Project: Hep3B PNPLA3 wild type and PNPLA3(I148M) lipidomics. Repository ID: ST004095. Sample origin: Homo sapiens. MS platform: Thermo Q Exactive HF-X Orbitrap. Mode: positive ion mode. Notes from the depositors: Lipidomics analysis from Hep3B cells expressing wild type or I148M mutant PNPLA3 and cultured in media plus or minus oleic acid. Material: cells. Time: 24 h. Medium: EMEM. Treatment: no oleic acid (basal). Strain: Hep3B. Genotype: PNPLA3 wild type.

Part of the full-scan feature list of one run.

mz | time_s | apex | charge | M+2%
634.613 | 928 | 8.0e5 | 1 | -
656.595 | 928 | 5.6e5 | - | -
892.656 | 929 | 7.6e5 | 1 | -
578.587 | 930 | 4.5e6 | 1 | 9
600.570 | 930 | 9.6e5 | 1 | -
605.512 | 930 | 6.8e5 | 1 | -
725.608 | 930 | 6.2e5 | - | -
622.627 | 930 | 6.1e5 | 1 | -
616.564 | 931 | 5.8e6 | 1 | 9
643.527 | 931 | 3.7e6 | 1 | 11
638.619 | 931 | 1.6e6 | 1 | -
772.620 | 931 | 1.3e6 | - | -
659.502 | 931 | 1.1e6 | 1 | -
708.609 | 931 | 9.9e5 | - | -
576.571 | 932 | 7.5e6 | 1 | -
594.582 | 932 | 7.4e6 | 1 | 9
638.572 | 932 | 2.8e6 | - | -
725.687 | 932 | 9.1e5 | - | -
632.536 | 932 | 7.5e5 | 1 | -
648.462 | 932 | 7.1e5 | - | -
933.270 | 933 | 1.8e6 | 1 | 79
631.527 | 933 | 6.7e5 | - | -
724.605 | 933 | 2.3e6 | - | -
217.105 | 933 | 7.2e5 | - | -
798.637 | 933 | 5.9e5 | - | -
647.459 | 934 | 1.5e6 | - | -
874.630 | 935 | 1.2e6 | - | -
669.629 | 936 | 5.8e6 | - | -
713.666 | 936 | 2.0e6 | 1 | -
610.591 | 936 | 9.2e5 | 1 | -
691.611 | 936 | 9.2e5 | - | -
760.693 | 936 | 7.0e5 | - | -
1054.706 | 936 | 6.5e5 | 1 | -
686.656 | 937 | 4.1e6 | 1 | 15
729.690 | 937 | 7.0e5 | 1 | -
684.569 | 938 | 2.8e6 | 1 | 17
1314.200 | 938 | 2.2e6 | 1 | 42
972.734 | 938 | 1.4e6 | 1 | 26
771.638 | 938 | 1.1e6 | - | -
875.634 | 938 | 7.4e5 | 1 | -
742.682 | 938 | 6.3e5 | - | -
652.622 | 938 | 6.0e5 | - | -
743.679 | 938 | 5.8e5 | - | -
848.653 | 939 | 4.6e6 | 1 | -
670.632 | 939 | 2.8e6 | 1 | -
649.661 | 939 | 1.9e6 | - | -
822.635 | 939 | 1.9e6 | 1 | -
821.650 | 939 | 1.8e6 | - | -
608.598 | 939 | 9.1e5 | - | -
537.535 | 939 | 8.1e5 | 1 | -
1262.169 | 939 | 7.7e5 | 1 | -
386.341 | 939 | 5.5e5 | - | -
594.582 | 940 | 5.4e6 | 1 | -
577.574 | 940 | 2.4e6 | - | -
617.567 | 940 | 1.7e6 | - | -
903.818 | 940 | 8.9e5 | 1 | -
1481.275 | 940 | 5.7e5 | - | -
916.677 | 942 | 1.0e6 | - | -
650.664 | 942 | 9.0e5 | 1 | -
806.945 | 942 | 1.8e6 | - | -
820.506 | 942 | 1.7e6 | - | -
807.935 | 942 | 9.9e5 | - | -
821.522 | 942 | 9.1e5 | - | -
853.643 | 942 | 7.7e5 | - | -
798.598 | 942 | 7.3e5 | - | -
897.636 | 943 | 8.4e5 | - | -
214.361 | 943 | 8.2e5 | - | -
688.586 | 943 | 7.1e5 | - | -
446.832 | 943 | 6.3e5 | 2 | -
1626.362 | 944 | 1.4e6 | 1 | 58
903.653 | 944 | 1.3e6 | 1 | -
819.693 | 944 | 9.2e5 | 1 | -
857.720 | 944 | 8.0e5 | 1 | -
836.169 | 945 | 1.0e6 | - | -
426.319 | 945 | 9.4e5 | - | -
203.417 | 945 | 8.0e5 | - | -
813.260 | 945 | 6.2e5 | 1 | -
1648.340 | 945 | 5.6e5 | 1 | -
833.160 | 946 | 1.1e6 | - | -
1444.204 | 946 | 7.5e5 | 1 | -
748.621 | 947 | 3.3e6 | 1 | 14
801.620 | 947 | 1.9e6 | - | -
939.846 | 947 | 1.5e6 | 1 | 22
775.640 | 947 | 9.9e5 | - | -
633.580 | 947 | 9.8e5 | 1 | -
796.583 | 947 | 8.1e5 | 1 | -
971.640 | 947 | 8.0e5 | 1 | -
917.682 | 947 | 6.7e5 | - | -
668.591 | 948 | 1.6e6 | - | -
814.596 | 948 | 1.2e6 | - | -
1455.255 | 948 | 6.8e5 | 1 | -
1470.219 | 948 | 6.2e5 | 1 | -
652.588 | 949 | 1.7e6 | 1 | -
1144.770 | 949 | 7.5e5 | 1 | -
1355.877 | 949 | 7.4e5 | 1 | -
1122.787 | 950 | 5.0e6 | 1 | 24
800.616 | 950 | 3.6e6 | - | -
848.615 | 950 | 3.2e6 | 1 | -
664.635 | 950 | 3.0e6 | - | -
748.584 | 950 | 2.0e6 | 1 | 20
658.551 | 950 | 1.8e6 | 1 | -
774.638 | 950 | 1.8e6 | - | -
657.543 | 950 | 1.3e6 | - | -
1262.170 | 950 | 9.3e5 | 1 | -
795.674 | 950 | 8.5e5 | 1 | -
1226.105 | 950 | 8.2e5 | - | -
1277.132 | 950 | 7.2e5 | 1 | -
813.542 | 950 | 7.1e5 | - | -
313.274 | 950 | 6.2e5 | - | -
1225.102 | 950 | 6.0e5 | - | -
626.606 | 950 | 5.7e5 | - | -
664.587 | 950 | 2.8e6 | - | -
669.543 | 950 | 2.3e6 | 1 | -
631.527 | 950 | 1.3e6 | - | -
690.603 | 950 | 1.2e6 | - | -
1139.812 | 950 | 9.0e5 | 1 | -
685.516 | 950 | 9.0e5 | 1 | -
584.576 | 950 | 7.3e5 | - | -
1619.328 | 950 | 5.7e5 | 1 | -
604.601 | 951 | 4.1e6 | 1 | -
605.511 | 951 | 9.7e5 | 1 | -
695.558 | 951 | 7.6e5 | 1 | -
626.572 | 952 | 9.1e5 | - | -
1178.814 | 952 | 7.6e5 | 1 | -
716.619 | 953 | 9.1e5 | - | -
819.654 | 956 | 8.9e5 | 1 | -
825.657 | 957 | 2.2e6 | - | -
787.737 | 958 | 1.3e6 | 1 | -
838.629 | 959 | 2.0e6 | 1 | -
824.652 | 959 | 4.5e6 | - | -
818.653 | 959 | 3.3e6 | - | -
877.640 | 959 | 8.4e5 | 1 | -
920.636 | 959 | 7.8e5 | 1 | -
826.663 | 959 | 7.5e5 | - | -
806.605 | 959 | 6.9e5 | 1 | -
864.646 | 960 | 1.1e6 | 1 | -
814.621 | 960 | 8.0e5 | - | -
890.662 | 960 | 5.6e5 | 1 | -
794.164 | 961 | 8.9e5 | - | -
781.244 | 961 | 8.3e5 | - | -
785.653 | 963 | 5.9e5 | 1 | -
840.702 | 964 | 1.7e6 | - | -
1339.882 | 965 | 4.4e6 | 1 | 39
1356.909 | 965 | 2.9e6 | 1 | 31
1361.864 | 965 | 1.8e6 | 1 | 38
672.568 | 965 | 1.0e6 | 1 | -
616.603 | 966 | 6.7e6 | 1 | 12
850.669 | 966 | 2.2e6 | 1 | -
678.650 | 966 | 2.0e6 | 1 | -
593.598 | 967 | 3.7e6 | 1 | 9
839.700 | 967 | 2.9e6 | - | -
794.605 | 967 | 6.6e5 | 1 | -
810.683 | 968 | 5.9e6 | 1 | 20
1152.798 | 968 | 4.3e6 | 1 | 25
892.679 | 968 | 3.5e6 | 1 | -
832.663 | 968 | 3.4e6 | 1 | 20
792.673 | 968 | 1.9e6 | - | -
793.675 | 968 | 1.8e6 | 1 | -
846.595 | 968 | 9.0e5 | 1 | -
630.618 | 968 | 8.8e5 | 1 | -
960.735 | 968 | 8.7e5 | 1 | -
615.580 | 968 | 7.3e5 | - | -
716.621 | 968 | 6.3e5 | - | -
1162.817 | 970 | 1.4e6 | 1 | 33
690.603 | 970 | 1.1e6 | 1 | 22
695.558 | 970 | 9.5e5 | 1 | -
894.686 | 970 | 6.2e5 | - | -
986.885 | 972 | 7.1e5 | - | -
669.543 | 973 | 1.4e6 | 1 | -
664.587 | 973 | 9.2e5 | - | -
771.609 | 974 | 9.6e5 | - | -
766.655 | 975 | 1.4e6 | 1 | 25
837.677 | 976 | 2.6e6 | 1 | -
608.597 | 977 | 2.9e6 | 1 | 12
630.579 | 977 | 2.8e6 | 1 | 11
824.697 | 977 | 9.8e5 | 1 | -
682.611 | 977 | 9.4e5 | - | -
660.629 | 977 | 8.5e5 | 1 | -
869.682 | 977 | 8.1e5 | - | -
786.683 | 977 | 6.3e5 | - | -
897.639 | 977 | 5.8e5 | 1 | -
980.278 | 977 | 6.5e6 | 1 | 89
590.587 | 977 | 3.0e6 | 1 | 11
1007.288 | 977 | 7.6e5 | - | -
642.620 | 977 | 6.0e5 | - | -
800.616 | 978 | 1.4e6 | 1 | -
740.639 | 978 | 1.1e6 | 1 | -
1008.289 | 978 | 7.8e5 | 1 | 64
652.635 | 978 | 7.2e5 | 1 | -
745.599 | 978 | 6.9e5 | - | -
896.637 | 979 | 8.5e5 | - | -
572.576 | 980 | 8.6e5 | 1 | -
990.745 | 981 | 1.1e6 | 1 | -
716.618 | 981 | 1.1e6 | - | -
721.576 | 981 | 6.4e5 | 1 | -
939.848 | 983 | 4.0e6 | 1 | 23
846.622 | 983 | 1.6e6 | - | -
866.663 | 983 | 1.3e6 | 1 | -
813.774 | 983 | 9.0e5 | - | -
956.874 | 983 | 8.2e5 | 1 | -
